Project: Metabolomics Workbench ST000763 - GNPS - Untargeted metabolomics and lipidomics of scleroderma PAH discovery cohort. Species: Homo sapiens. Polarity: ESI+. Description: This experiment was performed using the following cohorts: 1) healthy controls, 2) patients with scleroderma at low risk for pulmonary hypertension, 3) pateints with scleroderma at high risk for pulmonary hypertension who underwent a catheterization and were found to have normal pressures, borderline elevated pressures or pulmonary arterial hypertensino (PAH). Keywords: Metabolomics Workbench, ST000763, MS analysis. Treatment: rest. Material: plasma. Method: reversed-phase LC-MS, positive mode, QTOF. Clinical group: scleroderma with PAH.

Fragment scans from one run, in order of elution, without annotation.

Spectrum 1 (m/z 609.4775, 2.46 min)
(184.073, 53) | (327.227, 999) | (510.359, 61) | (551.387, 187) | (609.479, 970)

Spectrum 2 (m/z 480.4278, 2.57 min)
(84.079, 178) | (133.082, 112) | (239.158, 561) | (305.243, 85) | (393.245, 192) | (417.331, 395) | (417.371, 297) | (427.360, 100) | (445.372, 999)

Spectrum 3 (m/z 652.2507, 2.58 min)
(184.068, 178) | (185.066, 45) | (579.206, 39) | (581.253, 502) | (635.287, 999) | (635.329, 124)

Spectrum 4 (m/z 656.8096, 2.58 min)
(525.177, 37) | (526.182, 46) | (527.188, 70) | (581.246, 156) | (582.250, 84) | (583.246, 359) | (637.307, 378) | (639.309, 999) | (640.310, 47) | (654.334, 46) | (656.808, 108)

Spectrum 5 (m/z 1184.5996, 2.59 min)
(397.201, 51) | (531.274, 999) | (548.301, 121) | (637.303, 58) | (1184.601, 346)

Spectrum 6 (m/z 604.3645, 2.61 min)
(74.099, 186) | (440.173, 14) | (487.272, 43) | (531.275, 204) | (604.362, 999)

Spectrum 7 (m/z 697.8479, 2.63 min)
(100.113, 47) | (337.023, 43) | (393.088, 39) | (525.185, 123) | (581.238, 375) | (582.250, 96) | (637.302, 999) | (638.309, 302) | (659.285, 936) | (660.293, 37) | (697.844, 143)

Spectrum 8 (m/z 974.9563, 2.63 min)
(581.242, 167) | (637.305, 999) | (638.308, 126) | (639.313, 87) | (654.333, 196) | (659.286, 861) | (974.958, 636)

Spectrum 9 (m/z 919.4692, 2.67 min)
(119.088, 137) | (397.204, 55) | (531.273, 999) | (532.293, 64) | (581.251, 285) | (637.301, 740) | (637.323, 123) | (638.304, 211) | (638.329, 53) | (654.330, 285) | (654.353, 71) | (659.303, 36) | (815.266, 119) | (919.478, 244)

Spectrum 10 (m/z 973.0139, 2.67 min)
(581.237, 93) | (581.256, 43) | (637.304, 999) | (638.307, 405) | (654.332, 262) | (655.338, 202)

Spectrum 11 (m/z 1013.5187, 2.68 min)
(379.277, 62) | (581.239, 77) | (637.307, 999) | (654.327, 300) | (659.292, 82) | (736.402, 884) | (736.436, 225) | (893.267, 48) | (953.560, 99) | (1013.515, 657)

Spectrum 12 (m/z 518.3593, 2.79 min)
(83.089, 20) | (100.113, 296) | (318.142, 39) | (381.320, 114) | (419.220, 112) | (459.243, 63) | (460.340, 47) | (518.353, 999)

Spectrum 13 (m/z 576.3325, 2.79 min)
(119.086, 328) | (133.065, 75) | (263.128, 105) | (307.120, 44) | (397.202, 144) | (411.182, 75) | (531.273, 999) | (576.331, 517)

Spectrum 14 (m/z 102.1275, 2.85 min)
(58.070, 64) | (60.047, 631) | (60.084, 166) | (74.098, 65) | (102.130, 999)

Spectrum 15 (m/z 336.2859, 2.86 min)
(112.977, 78) | (208.114, 21) | (213.069, 65) | (251.173, 70) | (294.139, 51) | (336.285, 999)

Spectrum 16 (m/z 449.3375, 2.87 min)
(59.064, 699) | (83.083, 383) | (84.084, 289) | (100.117, 840) | (127.081, 118) | (147.109, 255) | (179.078, 140) | (225.085, 315) | (238.945, 325) | (238.959, 325) | (337.026, 193) | (362.227, 999) | (366.211, 804) | (375.224, 813) | (389.024, 414) | (391.107, 831) | (431.323, 218)

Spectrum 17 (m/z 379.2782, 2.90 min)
(100.116, 22) | (101.117, 22) | (127.087, 17) | (196.942, 49) | (202.051, 62) | (214.954, 218) | (238.157, 31) | (250.105, 23) | (253.158, 39) | (256.976, 24) | (256.996, 24) | (258.942, 36) | (258.974, 36) | (279.106, 62) | (280.097, 152) | (296.162, 64) | (337.224, 27) | (379.281, 999)

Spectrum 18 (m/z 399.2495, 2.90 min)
(55.061, 31) | (59.066, 48) | (88.116, 39) | (100.111, 42) | (119.088, 136) | (180.975, 56) | (199.072, 378) | (256.964, 684) | (279.052, 70) | (299.160, 900) | (338.966, 999) | (381.319, 81)

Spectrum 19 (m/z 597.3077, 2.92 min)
(59.064, 80) | (219.173, 8) | (317.267, 10) | (455.132, 157) | (535.092, 9) | (537.161, 13) | (537.292, 62) | (597.309, 999)

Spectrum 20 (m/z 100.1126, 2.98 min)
(53.041, 49) | (55.058, 999) | (83.088, 737) | (100.114, 583)

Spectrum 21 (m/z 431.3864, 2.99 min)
(109.109, 44) | (227.189, 31) | (244.188, 195) | (244.196, 98) | (431.383, 999)

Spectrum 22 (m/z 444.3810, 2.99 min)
(59.063, 340) | (88.117, 17) | (100.112, 18) | (324.230, 32) | (399.245, 47) | (444.377, 999)

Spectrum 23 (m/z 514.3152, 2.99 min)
(83.089, 30) | (100.112, 154) | (119.087, 100) | (135.079, 12) | (341.029, 19) | (397.198, 20) | (415.213, 223) | (479.085, 22) | (514.310, 999)

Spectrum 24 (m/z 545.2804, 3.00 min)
(119.086, 31) | (144.944, 55) | (165.033, 34) | (183.042, 188) | (229.003, 334) | (361.102, 32) | (379.104, 110) | (435.170, 999) | (545.276, 466)

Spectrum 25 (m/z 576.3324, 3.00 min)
(119.086, 283) | (133.065, 89) | (263.127, 127) | (307.118, 35) | (397.206, 113) | (411.179, 70) | (531.272, 999) | (576.332, 479)

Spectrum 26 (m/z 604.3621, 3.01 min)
(74.097, 300) | (88.115, 88) | (435.163, 173) | (531.267, 242) | (587.328, 388) | (587.410, 27) | (604.355, 999)

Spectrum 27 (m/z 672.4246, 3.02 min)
(100.111, 9) | (100.117, 20) | (119.086, 28) | (133.064, 8) | (133.101, 15) | (161.131, 123) | (175.107, 15) | (263.126, 20) | (286.303, 10) | (305.176, 14) | (397.198, 28) | (411.179, 31) | (439.254, 24) | (559.059, 10) | (573.319, 262) | (672.424, 999)

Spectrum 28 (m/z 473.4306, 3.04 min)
(59.064, 434) | (88.077, 999) | (88.112, 549) | (100.118, 118) | (220.173, 105) | (473.427, 564)

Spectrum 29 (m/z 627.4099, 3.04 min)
(97.075, 32) | (167.074, 56) | (203.137, 41) | (219.176, 999) | (434.365, 91) | (434.377, 45) | (482.227, 32) | (505.174, 179) | (567.204, 69) | (610.403, 161) | (610.427, 89) | (627.417, 789)

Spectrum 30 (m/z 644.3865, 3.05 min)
(100.115, 73) | (119.087, 24) | (133.102, 33) | (228.996, 26) | (229.010, 21) | (371.202, 36) | (379.118, 27) | (397.185, 22) | (411.186, 53) | (411.217, 22) | (435.165, 265) | (459.274, 65) | (459.289, 25) | (539.281, 24) | (540.171, 25) | (545.128, 19) | (545.287, 370) | (644.391, 999)

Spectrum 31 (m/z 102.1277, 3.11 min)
(58.067, 61) | (60.048, 780) | (60.085, 113) | (74.100, 69) | (102.130, 999)

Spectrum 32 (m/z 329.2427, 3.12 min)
(80.977, 16) | (98.985, 167) | (174.993, 82) | (176.990, 47) | (250.999, 36) | (252.997, 64) | (253.015, 11) | (329.242, 999)

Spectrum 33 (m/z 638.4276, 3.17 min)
(59.063, 221) | (100.114, 16) | (377.094, 9) | (526.180, 10) | (553.711, 10) | (581.235, 11) | (582.232, 28) | (593.369, 28) | (621.305, 137) | (621.333, 7) | (621.400, 15) | (638.425, 999)

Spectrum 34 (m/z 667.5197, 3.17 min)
(88.077, 37) | (88.112, 6) | (309.211, 183) | (323.227, 184) | (324.235, 6) | (327.217, 7) | (353.231, 6) | (383.246, 48) | (607.497, 131) | (667.516, 999)

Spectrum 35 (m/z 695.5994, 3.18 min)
(351.309, 999) | (580.538, 67) | (695.600, 302)

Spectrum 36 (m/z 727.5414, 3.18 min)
(309.210, 174) | (323.227, 71) | (383.247, 54) | (443.268, 189) | (607.497, 92) | (667.519, 999)

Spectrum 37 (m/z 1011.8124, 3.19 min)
(309.209, 54) | (653.497, 33) | (667.518, 999) | (727.538, 115) | (1011.813, 985)

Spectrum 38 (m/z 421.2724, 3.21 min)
(113.001, 259) | (143.155, 74) | (169.026, 799) | (253.251, 45) | (256.954, 37) | (257.003, 97) | (300.991, 49) | (309.211, 102) | (321.140, 65) | (326.038, 116) | (337.190, 50) | (338.144, 52) | (338.200, 118) | (338.957, 50) | (339.205, 192) | (380.239, 115) | (404.232, 41) | (421.271, 999)

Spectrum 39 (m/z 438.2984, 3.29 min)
(113.000, 149) | (169.026, 753) | (421.271, 999) | (438.297, 249)

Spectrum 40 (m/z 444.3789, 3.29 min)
(59.063, 374) | (100.112, 99) | (157.907, 26) | (310.213, 18) | (315.186, 43) | (323.205, 41) | (323.220, 47) | (324.230, 210) | (384.255, 72) | (399.242, 28) | (427.242, 43) | (427.384, 32) | (444.378, 999)

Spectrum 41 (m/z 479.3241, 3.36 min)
(59.062, 999) | (88.077, 541) | (88.113, 715) | (89.084, 49) | (89.116, 182) | (201.160, 42) | (262.161, 48) | (344.226, 41) | (372.116, 43) | (380.219, 58) | (392.288, 154) | (419.242, 46) | (420.210, 69) | (437.255, 62) | (451.204, 87) | (461.186, 88) | (461.275, 80) | (477.808, 65)

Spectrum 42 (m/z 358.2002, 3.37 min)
(152.063, 74) | (165.065, 35) | (167.089, 31) | (228.087, 91) | (229.047, 36) | (251.055, 57) | (256.963, 173) | (313.143, 41) | (341.092, 999)

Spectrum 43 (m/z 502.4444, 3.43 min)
(83.087, 69) | (88.079, 76) | (88.111, 46) | (88.119, 31) | (100.113, 999) | (119.084, 414) | (133.062, 37) | (157.100, 178) | (185.132, 311) | (335.198, 135) | (335.207, 139) | (344.262, 80) | (419.252, 111) | (485.274, 280)

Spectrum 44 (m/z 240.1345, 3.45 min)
(85.036, 75) | (85.043, 75) | (127.086, 323) | (180.979, 110) | (198.124, 38) | (240.135, 999)

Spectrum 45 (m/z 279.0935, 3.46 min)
(54.986, 19) | (98.977, 610) | (149.022, 173) | (158.995, 426) | (159.032, 310) | (173.052, 33) | (183.037, 34) | (201.044, 484) | (218.927, 19) | (219.024, 98) | (219.055, 147) | (219.083, 19) | (219.090, 54) | (279.091, 999)

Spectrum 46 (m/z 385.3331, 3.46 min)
(59.066, 232) | (88.110, 52) | (88.119, 77) | (324.326, 248) | (324.954, 198) | (368.316, 999) | (385.331, 663)

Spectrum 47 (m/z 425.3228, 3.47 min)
(88.113, 292) | (100.110, 208) | (172.973, 273) | (172.984, 410) | (201.051, 147) | (244.914, 812) | (257.115, 999) | (313.177, 551) | (365.011, 198) | (408.356, 839)

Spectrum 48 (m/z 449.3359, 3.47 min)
(59.063, 584) | (238.953, 30) | (297.127, 23) | (432.343, 41) | (449.334, 999)

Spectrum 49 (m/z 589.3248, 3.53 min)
(59.062, 175) | (100.114, 14) | (323.148, 8) | (365.330, 18) | (383.332, 32) | (485.216, 10) | (490.297, 26) | (529.113, 5) | (529.136, 5) | (529.199, 22) | (531.267, 22) | (553.407, 17) | (571.153, 11) | (572.337, 22) | (589.329, 999)

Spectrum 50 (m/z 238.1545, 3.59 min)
(84.083, 261) | (85.038, 700) | (94.028, 92) | (137.035, 222) | (196.140, 399) | (196.917, 999)

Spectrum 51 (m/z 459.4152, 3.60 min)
(59.060, 999) | (59.065, 509)

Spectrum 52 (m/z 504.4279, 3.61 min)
(59.064, 59) | (84.079, 31) | (88.113, 52) | (133.063, 49) | (149.020, 31) | (165.092, 138) | (426.997, 35) | (428.366, 999) | (446.377, 437) | (504.432, 382)

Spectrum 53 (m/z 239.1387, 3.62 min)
(84.081, 51) | (105.037, 86) | (110.023, 176) | (152.918, 35) | (155.044, 209) | (163.072, 71) | (197.085, 78) | (197.104, 118) | (239.142, 999)

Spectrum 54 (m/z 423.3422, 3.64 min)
(84.080, 10) | (100.111, 52) | (149.026, 63) | (214.990, 309) | (215.029, 137) | (254.152, 110) | (258.978, 128) | (258.992, 33) | (302.952, 192) | (302.984, 54) | (319.034, 56) | (324.235, 75) | (340.187, 19) | (363.005, 20) | (363.027, 277) | (363.252, 20) | (423.337, 999)

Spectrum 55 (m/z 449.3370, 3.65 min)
(59.063, 617) | (282.938, 38) | (389.012, 22) | (432.279, 23) | (449.336, 999)

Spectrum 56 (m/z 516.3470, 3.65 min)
(55.056, 49) | (100.113, 445) | (343.255, 92) | (355.239, 62) | (516.343, 999)

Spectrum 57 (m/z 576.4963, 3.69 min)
(81.072, 46) | (88.110, 125) | (100.114, 107) | (119.086, 94) | (133.080, 44) | (177.110, 101) | (263.132, 61) | (279.230, 335) | (389.353, 50) | (461.378, 54) | (523.434, 116) | (531.273, 364) | (541.449, 88) | (559.393, 90) | (559.436, 90) | (559.467, 999) | (559.493, 179) | (576.494, 682)

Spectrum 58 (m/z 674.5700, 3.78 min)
(161.132, 32) | (284.295, 999) | (381.313, 42) | (575.325, 81) | (614.177, 44) | (616.169, 63) | (674.569, 129)

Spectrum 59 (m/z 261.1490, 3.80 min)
(98.977, 999) | (99.979, 236) | (140.000, 220) | (141.006, 270) | (158.993, 80) | (159.031, 244) | (160.001, 123) | (160.036, 209) | (201.022, 48) | (201.062, 154) | (220.053, 50) | (220.090, 84)

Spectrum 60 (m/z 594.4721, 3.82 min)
(100.112, 175) | (119.084, 24) | (184.065, 19) | (279.235, 41) | (457.014, 30) | (473.261, 23) | (487.047, 15) | (487.061, 61) | (533.334, 8) | (541.444, 32) | (559.469, 25) | (559.487, 8) | (577.221, 8) | (577.270, 47) | (577.292, 25) | (577.363, 92) | (577.502, 67) | (594.473, 999)

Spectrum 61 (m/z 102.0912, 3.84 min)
(58.068, 71) | (60.048, 999) | (60.084, 128) | (74.099, 79) | (102.093, 512)

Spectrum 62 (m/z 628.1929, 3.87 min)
(207.033, 92) | (223.064, 234) | (266.998, 242) | (281.051, 214) | (297.087, 78) | (341.015, 199) | (355.070, 999) | (371.100, 923) | (389.113, 41) | (429.090, 165) | (445.118, 326) | (577.129, 32) | (593.156, 31) | (611.169, 61) | (628.193, 640)

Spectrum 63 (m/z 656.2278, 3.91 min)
(100.112, 20) | (128.954, 13) | (223.064, 9) | (355.069, 33) | (371.095, 90) | (413.827, 16) | (445.125, 16) | (531.868, 27) | (583.228, 57) | (593.797, 29) | (594.061, 19) | (595.889, 38) | (596.164, 19) | (638.096, 39) | (639.326, 79) | (656.223, 999)

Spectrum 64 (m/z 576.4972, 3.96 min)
(279.232, 441) | (429.374, 63) | (523.449, 62) | (531.274, 76) | (541.453, 124) | (559.470, 999) | (576.494, 801)

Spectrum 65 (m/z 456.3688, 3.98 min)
(100.109, 120) | (289.279, 138) | (315.307, 179) | (317.325, 186) | (333.321, 364) | (344.945, 86) | (351.322, 370) | (351.342, 62) | (358.947, 66) | (361.307, 66) | (361.327, 74) | (377.342, 135) | (379.319, 192) | (379.327, 113) | (421.337, 119) | (439.343, 999) | (439.375, 81) | (456.364, 902)

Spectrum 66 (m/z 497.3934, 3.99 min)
(59.064, 265) | (62.983, 47) | (100.114, 60) | (101.119, 20) | (184.072, 108) | (185.075, 81) | (211.153, 29) | (410.224, 40) | (414.278, 81) | (441.227, 293) | (497.395, 999)

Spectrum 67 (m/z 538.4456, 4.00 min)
(59.065, 11) | (100.113, 249) | (104.104, 20) | (207.030, 32) | (223.065, 58) | (281.054, 56) | (371.257, 19) | (377.175, 14) | (385.310, 14) | (386.286, 19) | (403.300, 39) | (404.319, 63) | (451.246, 16) | (477.917, 16) | (478.329, 21) | (505.096, 17) | (521.128, 45) | (538.444, 999)

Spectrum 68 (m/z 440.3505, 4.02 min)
(57.076, 76) | (71.092, 32) | (85.107, 35) | (88.113, 237) | (89.057, 32) | (100.115, 536) | (107.072, 83) | (180.978, 119) | (214.962, 55) | (303.288, 999) | (340.199, 70) | (381.172, 98) | (423.253, 208) | (423.336, 104) | (440.344, 556)

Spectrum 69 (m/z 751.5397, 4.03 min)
(100.116, 98) | (119.083, 17) | (184.069, 9) | (238.174, 14) | (616.172, 27) | (652.339, 11) | (652.395, 6) | (693.338, 12) | (751.535, 999)

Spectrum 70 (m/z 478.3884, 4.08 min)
(88.078, 486) | (88.114, 999) | (461.359, 81) | (478.386, 771)

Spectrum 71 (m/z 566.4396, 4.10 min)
(88.114, 136) | (161.132, 35) | (175.151, 48) | (257.239, 32) | (265.177, 50) | (369.353, 999) | (419.356, 72) | (461.360, 51) | (479.373, 380) | (548.362, 33)

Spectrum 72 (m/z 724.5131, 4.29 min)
(59.061, 41) | (59.068, 24) | (88.079, 8) | (88.115, 49) | (100.110, 48) | (119.085, 21) | (184.069, 19) | (237.169, 11) | (357.269, 31) | (473.331, 9) | (491.347, 37) | (639.422, 31) | (664.255, 24) | (664.375, 36) | (664.388, 56) | (665.347, 24) | (707.395, 56) | (724.511, 999)

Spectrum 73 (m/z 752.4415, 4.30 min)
(88.112, 46) | (353.186, 21) | (369.200, 24) | (447.157, 25) | (447.174, 37) | (653.332, 696) | (670.491, 24) | (752.439, 999)

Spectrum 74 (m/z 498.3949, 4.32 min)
(83.088, 47) | (100.114, 364) | (199.069, 32) | (199.077, 40) | (257.246, 41) | (299.162, 255) | (344.946, 186) | (356.967, 32) | (372.970, 614) | (377.273, 61) | (378.272, 100) | (385.002, 51) | (399.253, 999) | (399.329, 52) | (463.101, 222) | (481.353, 38) | (498.392, 429)
